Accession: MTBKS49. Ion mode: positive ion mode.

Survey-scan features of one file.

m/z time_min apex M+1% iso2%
609.445 13.66 3.5e1 - -
597.406 13.67 8.2e1 - -
672.279 13.67 7.5e1 - -
280.259 13.67 6.3e1 - -
595.257 13.67 5.3e1 - -
472.208 13.67 4.4e1 - -
381.154 13.67 4.0e1 - -
630.430 13.67 3.8e1 - -
905.481 13.67 1.1e2 - -
446.212 13.67 1.0e2 - -
939.568 13.67 8.0e1 - -
280.262 13.67 7.2e1 - -
560.396 13.67 6.5e1 - -
831.473 13.67 5.8e1 - -
674.463 13.67 4.7e1 - -
896.448 13.67 4.6e1 - -
879.464 13.67 4.2e1 - -
442.199 13.67 3.6e1 50 -
642.440 13.68 8.3e1 - -
817.437 13.68 7.0e1 - -
283.060 13.68 4.2e1 - -
543.385 13.68 3.5e1 - -
655.449 13.70 7.6e1 - -
816.410 13.70 6.3e1 - -
621.270 13.70 5.1e1 - -
515.357 13.71 1.0e2 - -
751.342 13.71 5.7e1 - -
785.317 13.71 5.6e1 - -
443.217 13.71 5.2e1 - -
606.247 13.71 5.0e1 - -
674.474 13.71 4.9e1 - -
623.288 13.71 3.8e1 - -
677.420 13.71 3.6e1 - -
724.463 13.72 1.1e2 - -
690.273 13.72 5.0e1 - -
796.354 13.72 4.7e1 - -
281.172 13.72 4.1e1 - -
897.261 13.72 4.0e1 - -
595.249 13.73 5.5e1 - -
750.339 13.73 4.8e1 - -
873.471 13.73 4.4e1 - -
738.476 13.73 1.1e2 - -
687.283 13.73 7.1e1 62 -
243.881 13.74 7.4e1 - -
711.450 13.74 5.2e1 - -
609.276 13.74 5.1e1 - -
443.221 13.74 5.0e1 - -
377.161 13.74 4.3e1 - -
722.868 13.74 3.9e1 - -
835.515 13.74 3.7e1 - -
470.276 13.75 9.3e1 - -
243.884 13.75 9.3e1 - -
793.467 13.75 8.3e1 - -
722.379 13.75 8.2e1 - -
717.412 13.75 8.0e1 34 -
788.348 13.75 7.0e1 - -
703.284 13.75 6.6e1 55 -
787.302 13.75 3.5e1 - -
117.960 13.76 6.3e1 - -
376.662 13.76 5.3e1 - -
731.377 13.77 1.4e2 - -
797.347 13.77 8.4e1 - -
721.364 13.77 8.3e1 - -
177.055 13.77 6.4e1 - -
842.519 13.77 5.3e1 - -
862.494 13.77 4.3e1 - -
634.408 13.77 4.0e1 - -
795.355 13.78 1.0e2 - -
856.536 13.78 5.7e1 - -
625.440 13.78 5.7e1 - -
533.362 13.78 4.8e1 - -
707.289 13.78 3.9e1 - -
852.549 13.78 7.2e1 - -
792.423 13.78 4.7e1 - -
654.263 13.78 4.0e1 - -
643.271 13.78 3.5e1 - -
543.361 13.79 4.5e1 - -
307.221 13.79 4.4e1 - -
880.582 13.79 3.9e1 - -
573.386 13.81 4.5e1 - -
663.430 13.81 4.3e1 - -
186.980 13.81 4.3e1 - -
775.409 13.81 3.9e1 - -
613.414 13.82 7.6e1 - -
631.394 13.82 7.4e1 - -
447.212 13.82 7.0e1 - -
665.406 13.82 4.9e1 - -
623.273 13.82 4.6e1 - -
624.429 13.82 4.5e1 - -
848.477 13.82 4.2e1 - -
673.451 13.83 8.7e1 49 -
583.419 13.83 3.9e1 - -
280.259 13.84 8.9e1 - -
647.411 13.84 3.7e1 - -
669.285 13.84 3.6e1 - -
317.208 13.84 6.4e1 - -
675.421 13.84 5.2e1 - -
658.285 13.84 5.1e1 - -
511.270 13.84 3.8e1 - -
415.204 13.86 5.1e1 - -
245.879 13.86 4.8e1 - -
461.323 13.87 5.5e1 - -
497.307 13.88 5.8e1 - -
627.452 13.89 1.2e2 - -
638.263 13.89 8.5e1 - -
391.272 13.89 3.7e1 - -
649.403 13.90 7.6e1 - -
461.317 13.90 6.5e1 - -
703.284 13.90 5.5e1 - -
397.176 13.90 4.4e1 46 -
724.449 13.90 4.0e1 - -
514.242 13.91 4.3e1 - -
789.505 13.91 3.7e1 - -
557.381 13.92 1.2e2 - -
317.205 13.92 5.2e1 - -
392.274 13.92 3.5e1 - -
672.282 13.93 7.3e1 - -
687.299 13.93 6.9e1 - -
760.439 13.93 6.7e1 - -
583.411 13.93 5.3e1 - -
397.184 13.93 4.5e1 - -
755.470 13.93 4.5e1 - -
650.411 13.93 3.8e1 - -
670.291 13.94 8.0e1 - -
689.284 13.94 6.7e1 - -
732.567 13.94 6.1e1 - -
669.278 13.94 5.3e1 - -
543.359 13.94 3.6e1 - -
658.483 13.94 4.6e1 - -
543.371 13.94 3.7e1 - -
575.388 13.95 6.5e1 - -
632.411 13.95 5.6e1 - -
705.289 13.95 4.4e1 - -
641.442 13.95 3.7e1 - -
719.288 13.95 3.6e1 - -
760.452 13.97 1.1e2 - -
517.353 13.97 4.7e1 - -
503.351 13.97 3.8e1 - -
773.398 13.97 3.5e1 - -
754.475 13.98 8.6e1 - -
149.023 13.98 6.7e1 - -
625.428 13.98 6.4e1 - -
657.464 13.98 5.0e1 - -
653.287 13.98 4.6e1 - -
772.387 13.98 4.2e1 - -
860.486 13.98 3.8e1 - -
815.949 13.98 3.6e1 - -
631.391 13.99 8.7e1 - -
672.295 13.99 7.6e1 - -
703.292 13.99 7.5e1 - -
863.499 13.99 5.5e1 - -
843.473 13.99 5.4e1 - -
871.549 13.99 4.5e1 - -
800.480 13.99 4.1e1 - -
376.166 13.99 3.9e1 - -
355.284 13.99 3.8e1 - -
647.389 13.99 3.7e1 - -
811.520 13.99 3.5e1 - -
576.395 13.99 3.5e1 - -
640.285 14.00 1.1e2 - -
635.412 14.00 7.1e1 - -
490.223 14.00 5.0e1 - -
763.486 14.00 4.8e1 - -
623.272 14.00 4.7e1 - -
724.458 14.00 4.5e1 - -
499.226 14.00 4.2e1 - -
688.292 14.00 3.8e1 - -
733.424 14.00 3.7e1 - -
693.417 14.00 7.9e1 - -
775.419 14.00 7.6e1 56 -
815.442 14.00 7.2e1 - -
598.410 14.00 7.1e1 - -
514.360 14.00 6.6e1 - -
1023.520 14.00 4.0e1 - -
697.304 14.00 3.8e1 - -
731.385 14.01 8.6e1 - -
859.492 14.01 7.0e1 - -
418.703 14.01 6.3e1 - -
689.292 14.01 6.2e1 - -
584.432 14.01 6.2e1 - -
575.395 14.01 6.0e1 - -
375.167 14.01 5.5e1 - -
629.449 14.01 4.1e1 - -
923.536 14.01 3.9e1 - -
622.285 14.01 3.5e1 - -
816.945 14.01 3.5e1 - -
489.353 14.02 1.0e2 - -
335.151 14.02 6.3e1 - -
958.572 14.03 8.5e1 52 -
512.242 14.03 5.0e1 - -
861.489 14.03 3.5e1 - -
765.398 14.03 3.5e1 - -
786.453 14.04 7.7e1 - -
738.486 14.04 7.0e1 - -
651.409 14.04 6.4e1 - -
444.189 14.04 6.4e1 - -
352.321 14.04 4.4e1 - -
951.551 14.04 4.2e1 - -
793.471 14.04 4.1e1 - -
891.451 14.04 4.0e1 - -
491.229 14.04 3.6e1 - -
963.525 14.05 9.1e1 53 -
870.555 14.05 7.6e1 - -
621.274 14.05 5.1e1 - -
609.447 14.05 1.2e2 - -
827.528 14.05 1.1e2 - -
851.404 14.05 6.3e1 - -
672.279 14.05 6.1e1 - -
417.191 14.05 5.3e1 - -
898.418 14.05 4.9e1 - -
579.326 14.05 3.6e1 - -
186.981 14.05 3.6e1 - -
789.503 14.06 6.2e1 - -
787.488 14.06 6.1e1 - -
751.389 14.06 5.5e1 - -
741.450 14.06 5.1e1 - -
726.449 14.06 4.3e1 - -
555.373 14.06 3.9e1 - -
918.978 14.06 3.7e1 - -
875.506 14.07 1.3e2 53 -
791.419 14.07 8.4e1 63 -
786.466 14.07 7.9e1 - -
625.436 14.07 7.5e1 - -
820.486 14.07 7.0e1 - -
799.459 14.07 6.9e1 - -
824.423 14.07 6.2e1 - -
863.488 14.07 6.1e1 - -
997.341 14.07 4.7e1 - -
426.198 14.07 4.3e1 - -
987.592 14.07 3.7e1 - -
707.458 14.07 3.7e1 - -
445.184 14.07 3.7e1 - -
462.322 14.08 9.6e1 - -
879.552 14.08 8.9e1 - -
887.409 14.08 8.7e1 - -
737.331 14.08 7.1e1 - -
687.298 14.08 6.7e1 - -
503.356 14.08 5.3e1 - -
673.298 14.08 5.3e1 - -
757.458 14.08 3.8e1 - -
657.286 14.09 7.8e1 - -
775.432 14.09 6.9e1 - -
895.541 14.09 6.7e1 - -
816.936 14.09 6.5e1 33 -
805.495 14.09 6.4e1 - -
584.438 14.09 5.8e1 - -
919.479 14.09 5.1e1 - -
879.421 14.09 4.7e1 - -
744.472 14.10 1.3e2 60 35
823.441 14.10 9.6e1 80 -
514.241 14.10 8.8e1 - -
787.478 14.10 8.3e1 - -
799.472 14.10 7.3e1 - -
367.135 14.10 7.0e1 - -
651.405 14.10 6.7e1 - -
859.517 14.10 5.8e1 54 -
888.443 14.10 5.3e1 - -
896.560 14.10 4.8e1 - -
543.380 14.10 3.6e1 - -
727.461 14.10 3.5e1 - -
810.529 14.11 1.5e2 - -
762.482 14.11 1.4e2 - -
177.053 14.11 6.8e1 - -
919.467 14.11 5.4e1 53 -
824.935 14.11 5.1e1 - -
816.444 14.11 1.3e2 - -
606.369 14.11 1.1e2 - -
665.403 14.11 8.1e1 50 -
697.315 14.11 8.0e1 - -
621.264 14.11 5.4e1 - -
417.197 14.11 4.6e1 - -
856.537 14.11 4.4e1 - -
555.365 14.11 4.2e1 - -
993.551 14.11 4.1e1 - -
745.474 14.12 7.9e1 - -
307.222 14.12 7.9e1 - -
732.556 14.12 6.4e1 - -
571.415 14.12 6.0e1 - -
918.981 14.12 5.5e1 - -
531.376 14.12 5.3e1 - -
858.536 14.12 5.0e1 - -
987.612 14.12 4.5e1 - -
991.562 14.13 1.4e2 - -
651.413 14.13 8.9e1 - -
910.985 14.13 7.3e1 - -
880.545 14.13 5.7e1 - -
610.453 14.13 4.8e1 - -
912.479 14.13 4.8e1 - -
804.479 14.13 4.7e1 - -
837.419 14.14 6.4e1 - -
514.740 14.14 5.4e1 62 -
773.484 14.14 4.2e1 - -
641.285 14.14 3.9e1 - -
435.286 14.15 5.9e1 - -
725.451 14.15 5.6e1 - -
335.150 14.15 5.3e1 - -
337.269 14.15 5.1e1 - -
512.234 14.15 4.9e1 - -
589.402 14.15 3.8e1 - -
738.507 14.15 3.6e1 - -
328.266 14.15 3.5e1 - -
631.398 14.16 1.4e2 - -
910.481 14.16 8.8e1 - -
807.456 14.16 8.0e1 - -
811.539 14.16 7.2e1 - -
1023.525 14.16 6.0e1 - -
655.433 14.16 5.3e1 - -
263.236 14.16 5.1e1 - -
725.462 14.16 4.8e1 - -
809.441 14.16 4.0e1 - -
831.465 14.16 3.6e1 - -
903.977 14.16 3.5e1 - -
1002.598 14.16 1.5e2 56 24
635.414 14.16 1.1e2 36 -
881.418 14.16 1.1e2 62 65
825.538 14.16 9.1e1 - -
986.603 14.16 9.0e1 - -
911.478 14.16 8.2e1 65 -
367.138 14.16 8.0e1 - -
691.418 14.16 6.6e1 - -
177.052 14.16 5.9e1 - -
585.418 14.16 5.3e1 - -
575.393 14.16 3.7e1 - -
649.408 14.17 1.4e2 - -
771.498 14.17 9.7e1 - -
857.513 14.17 6.5e1 - -
951.567 14.17 5.5e1 78 -
315.193 14.17 5.2e1 - -
335.252 14.17 4.4e1 - -
145.954 14.17 4.1e1 - -
382.249 14.17 4.1e1 - -
167.103 14.17 4.1e1 - -
316.200 14.17 3.9e1 - -
565.399 14.18 1.0e2 32 -
365.243 14.18 7.3e1 - -
897.419 14.18 6.1e1 - -
808.456 14.18 5.9e1 - -
140.994 14.18 4.9e1 - -
807.938 14.18 4.7e1 - -
688.423 14.18 4.5e1 - -
563.385 14.18 4.5e1 - -
369.142 14.18 4.3e1 - -
566.399 14.18 3.8e1 - -
369.241 14.18 3.7e1 - -
672.423 14.19 1.3e2 - -
665.408 14.19 7.4e1 - -
1025.495 14.19 6.7e1 - -
395.250 14.19 5.9e1 41 -
809.424 14.19 4.9e1 - -
588.405 14.19 4.7e1 - -
167.105 14.19 4.5e1 - -
533.369 14.19 4.3e1 - -
426.203 14.19 3.9e1 - -
902.987 14.19 3.8e1 66 -
415.247 14.19 3.7e1 - -
547.382 14.19 3.6e1 - -
632.404 14.20 1.1e2 - -
836.428 14.20 9.4e1 - -
650.416 14.20 8.9e1 - -
419.703 14.20 4.9e1 - -
656.424 14.20 4.6e1 - -
875.408 14.20 3.8e1 - -
317.209 14.21 1.5e2 - -
815.942 14.21 8.5e1 - -
343.224 14.21 6.4e1 - -
640.284 14.21 5.8e1 - -
648.407 14.21 5.5e1 - -
786.478 14.21 4.3e1 - -
516.371 14.21 4.2e1 - -
139.987 14.21 4.1e1 - -
652.410 14.21 4.0e1 - -
808.947 14.21 3.7e1 - -
425.261 14.21 3.6e1 - -
555.382 14.21 3.5e1 - -
529.383 14.22 1.5e2 39 -
826.527 14.22 1.4e2 - -
574.396 14.22 9.1e1 - -
992.559 14.22 8.9e1 - -
811.527 14.22 7.7e1 - -
902.484 14.22 5.2e1 - -
181.120 14.22 5.0e1 - -
233.151 14.22 4.8e1 - -
707.443 14.22 3.8e1 - -
328.260 14.22 3.6e1 - -
790.497 14.22 3.5e1 - -
1026.517 14.22 3.5e1 - -
502.360 14.22 1.4e2 - -
619.420 14.22 1.1e2 - -
307.219 14.22 9.0e1 - -
503.359 14.22 8.9e1 - -
299.197 14.22 6.9e1 - -
1003.608 14.22 6.5e1 - -
579.378 14.22 5.8e1 - -
951.553 14.22 5.4e1 - -
874.417 14.22 5.2e1 - -
426.194 14.22 4.9e1 48 -
531.371 14.22 3.9e1 - -
935.337 14.22 3.9e1 - -
646.406 14.23 1.0e2 - -
851.418 14.23 8.8e1 - -
